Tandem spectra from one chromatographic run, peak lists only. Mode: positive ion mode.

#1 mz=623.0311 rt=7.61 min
289.942 7
290.930 5
331.955 13
351.962 9
353.953 5
393.970 24
413.977 14
415.973 18
455.986 22
457.984 8
475.993 25
477.990 39
478.987 5
540.007 100
541.010 11
558.017 38
559.020 5
623.032 96

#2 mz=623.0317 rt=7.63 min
125.993 5
289.941 6
291.937 5
329.957 5
331.954 14
351.959 8
353.955 5
393.970 25
413.974 15
415.971 14
455.987 19
457.983 8
475.993 24
477.989 38
540.006 100
541.007 12
558.016 33
623.032 86

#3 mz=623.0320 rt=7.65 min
269.936 6
289.943 7
290.926 5
331.953 15
351.961 10
353.956 6
393.971 27
413.977 14
415.973 12
455.987 22
457.981 7
475.993 25
477.988 36
478.984 5
540.006 100
541.009 13
558.017 35
623.031 99

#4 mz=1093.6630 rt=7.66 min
417.222 9
419.234 9
491.267 9
543.334 10
572.326 9
573.333 9
585.352 10
587.313 10
587.350 8
739.456 11
753.443 10
787.460 9
931.579 9
933.557 24
934.557 16
1005.553 9
1059.655 12
1093.667 100

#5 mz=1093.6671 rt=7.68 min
333.204 6
589.336 5
603.349 5
615.352 6
715.442 5
753.454 5
769.454 5
773.446 5
787.474 5
899.561 5
931.582 5
933.556 31
934.560 13
947.579 8
1005.589 6
1059.659 5
1091.648 13
1093.668 100

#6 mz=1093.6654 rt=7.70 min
571.321 11
589.333 14
615.356 14
627.355 19
629.361 12
641.371 14
643.342 12
739.432 10
773.446 10
787.463 14
931.575 13
933.562 33
934.576 16
947.570 13
1003.567 13
1005.572 13
1091.650 40
1093.671 100

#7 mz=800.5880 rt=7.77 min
162.112 16
184.073 65
236.149 63
416.257 19
451.319 18
456.367 17
474.377 100
510.337 16
628.475 27
640.484 18
654.488 17
666.489 23
732.567 36
733.583 20
748.570 64
749.573 44
750.576 21
766.581 16

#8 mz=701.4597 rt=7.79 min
139.037 32
209.114 49
211.058 43
223.130 60
247.130 44
303.157 56
333.201 52
335.219 35
351.175 68
389.231 32
463.269 64
485.283 37
503.300 73
527.298 35
543.331 36
567.325 44
595.361 37
613.369 100

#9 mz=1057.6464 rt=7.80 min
405.224 22
557.344 23
613.370 23
629.365 52
643.387 22
653.361 25
683.405 27
713.424 22
723.430 23
729.458 22
741.454 30
795.496 34
811.456 34
865.546 26
899.550 55
1011.603 24
1023.639 22
1057.646 100

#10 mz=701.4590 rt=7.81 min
209.113 46
211.057 40
247.132 42
303.159 50
317.208 43
333.203 40
335.217 45
351.179 45
391.248 59
463.266 76
475.268 45
487.267 76
503.299 39
527.298 100
567.328 43
613.367 58
615.391 47
655.415 49

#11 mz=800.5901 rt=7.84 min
184.073 11
236.149 57
416.262 11
456.366 16
474.379 100
475.384 19
628.477 16
638.500 11
640.479 49
641.477 18
654.494 19
732.579 32
733.582 12
748.571 34
749.577 25
750.577 10
766.587 10
800.589 16

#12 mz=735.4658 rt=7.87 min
184.074 31
223.130 34
236.149 90
251.125 38
281.138 20
323.146 20
335.222 28
379.203 20
381.297 31
411.237 23
423.232 51
435.240 39
456.370 23
474.376 100
475.265 58
475.381 41
498.378 49
563.354 79

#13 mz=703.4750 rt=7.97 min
209.115 27
223.131 20
247.131 20
303.155 37
317.207 20
335.217 38
351.178 25
375.176 25
391.246 31
463.264 31
486.294 40
503.297 36
515.296 18
527.296 100
528.302 30
597.375 43
615.387 100
616.391 33

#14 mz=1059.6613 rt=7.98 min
305.139 18
589.335 23
601.366 17
611.365 18
627.389 18
629.369 19
630.372 21
667.387 17
683.409 17
741.458 25
813.474 33
901.565 54
902.570 40
971.578 29
972.575 28
1013.616 20
1025.657 18
1059.665 100

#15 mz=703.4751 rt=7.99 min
139.039 28
209.114 31
211.058 47
223.130 62
247.132 41
303.158 47
335.220 67
351.178 28
373.235 28
391.245 45
445.257 30
463.267 64
475.269 34
502.363 35
527.296 61
597.376 65
615.387 100
616.390 41

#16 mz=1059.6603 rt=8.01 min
331.187 21
389.233 21
443.240 20
447.238 24
503.296 21
571.350 22
589.334 53
613.334 40
625.358 24
629.362 26
741.465 36
743.454 24
755.468 27
813.484 29
901.572 47
1013.620 41
1014.623 26
1059.658 100

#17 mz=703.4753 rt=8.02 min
207.099 22
211.058 11
263.125 18
335.147 14
335.216 17
391.242 14
445.253 12
446.262 20
463.264 37
475.265 12
487.266 100
488.269 32
557.344 16
575.355 33
576.358 10
597.376 11
615.388 24
616.388 10

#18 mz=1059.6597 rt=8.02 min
205.121 31
333.201 32
389.231 21
557.338 23
587.358 33
589.335 41
613.337 24
629.375 35
631.364 25
741.455 26
753.448 22
773.440 22
901.569 38
902.550 22
937.585 28
971.562 21
1013.629 22
1059.670 100

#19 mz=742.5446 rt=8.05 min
121.067 16
126.091 15
138.092 100
156.101 19
184.072 38
245.227 32
254.248 15
272.257 48
273.224 37
290.248 71
291.246 20
336.286 16
375.309 19
392.320 68
393.319 15
410.321 39
544.473 17
599.497 14

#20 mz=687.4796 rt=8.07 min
150.144 12
211.055 12
247.130 18
275.205 17
317.212 19
335.219 16
373.232 11
391.242 15
447.271 25
461.293 20
549.488 12
555.326 11
559.361 100
560.359 17
597.373 18
598.370 11
599.387 14
687.487 12

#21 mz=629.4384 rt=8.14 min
207.098 57
247.129 33
262.155 16
317.208 100
318.215 36
319.148 16
333.204 32
335.220 26
336.226 22
501.318 42
502.322 37
541.347 99
542.319 16
542.346 26
543.357 19
611.418 23
612.428 16
629.442 31

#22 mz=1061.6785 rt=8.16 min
333.203 12
571.358 11
589.331 15
629.365 12
715.446 10
741.450 11
755.472 13
813.477 17
814.479 11
827.490 10
867.558 12
901.566 19
903.577 16
933.557 11
973.589 53
974.592 31
975.605 14
1061.677 100

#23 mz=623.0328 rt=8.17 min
289.944 9
291.939 5
331.954 10
351.960 8
393.971 19
395.963 6
413.977 16
415.970 12
455.986 20
457.979 6
475.992 23
477.990 35
540.006 100
541.009 9
558.018 34
559.020 5
620.707 16
623.032 97

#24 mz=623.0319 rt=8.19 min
289.945 7
291.940 4
331.956 9
351.960 6
393.971 20
395.966 5
413.978 11
415.973 12
455.986 18
456.985 4
457.982 5
475.993 23
477.990 35
540.006 92
541.015 9
558.017 27
620.707 16
623.033 100

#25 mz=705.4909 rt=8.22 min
207.100 22
211.058 13
263.125 18
335.146 12
335.220 14
391.242 12
423.234 15
445.255 12
463.266 71
464.270 17
475.265 15
487.266 100
488.271 25
557.345 26
575.354 52
576.358 15
617.401 54
618.405 19

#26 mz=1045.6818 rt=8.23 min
587.355 10
589.339 11
629.371 13
643.377 13
699.440 10
717.464 11
739.476 14
741.465 10
755.465 17
773.485 14
797.481 15
867.567 13
885.570 24
886.572 12
957.587 36
958.597 24
1043.676 20
1045.684 100

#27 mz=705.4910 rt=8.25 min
207.099 56
223.130 38
263.125 42
322.141 38
335.142 32
335.219 34
405.222 21
423.234 64
424.238 22
435.233 40
463.269 59
487.267 85
488.270 32
557.343 66
575.355 100
576.357 33
577.373 58
617.395 47

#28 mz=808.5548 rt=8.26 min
146.984 100
184.073 33
201.037 80
203.053 52
330.149 36
346.265 60
416.311 55
417.313 20
430.324 24
580.345 44
608.374 29
609.378 20
621.487 26
622.486 23
638.392 29
805.568 20
806.566 28
808.554 68

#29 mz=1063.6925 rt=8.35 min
181.047 7
389.228 9
477.247 11
589.325 10
589.361 8
601.372 9
603.349 10
617.369 8
643.350 7
715.443 15
729.463 8
743.467 11
757.486 8
903.585 26
904.589 14
917.595 8
1061.661 9
1063.698 100

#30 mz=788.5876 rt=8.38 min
126.092 4
138.092 18
156.102 5
184.074 100
185.077 8
245.226 4
257.226 9
273.220 5
274.252 8
275.236 8
278.246 5
290.248 9
291.234 4
292.259 5
300.288 16
308.256 7
574.517 4
590.514 4

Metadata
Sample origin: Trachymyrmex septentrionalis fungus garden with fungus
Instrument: maXis
Study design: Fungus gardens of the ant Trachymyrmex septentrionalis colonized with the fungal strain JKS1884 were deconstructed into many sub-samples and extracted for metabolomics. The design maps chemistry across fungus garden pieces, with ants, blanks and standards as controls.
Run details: extract: dichloromethane-methanol 2:1; strain: JKS1884; material: fungus garden; method: C18 reverse phase, ESI positive, maXis Q-TOF
Title: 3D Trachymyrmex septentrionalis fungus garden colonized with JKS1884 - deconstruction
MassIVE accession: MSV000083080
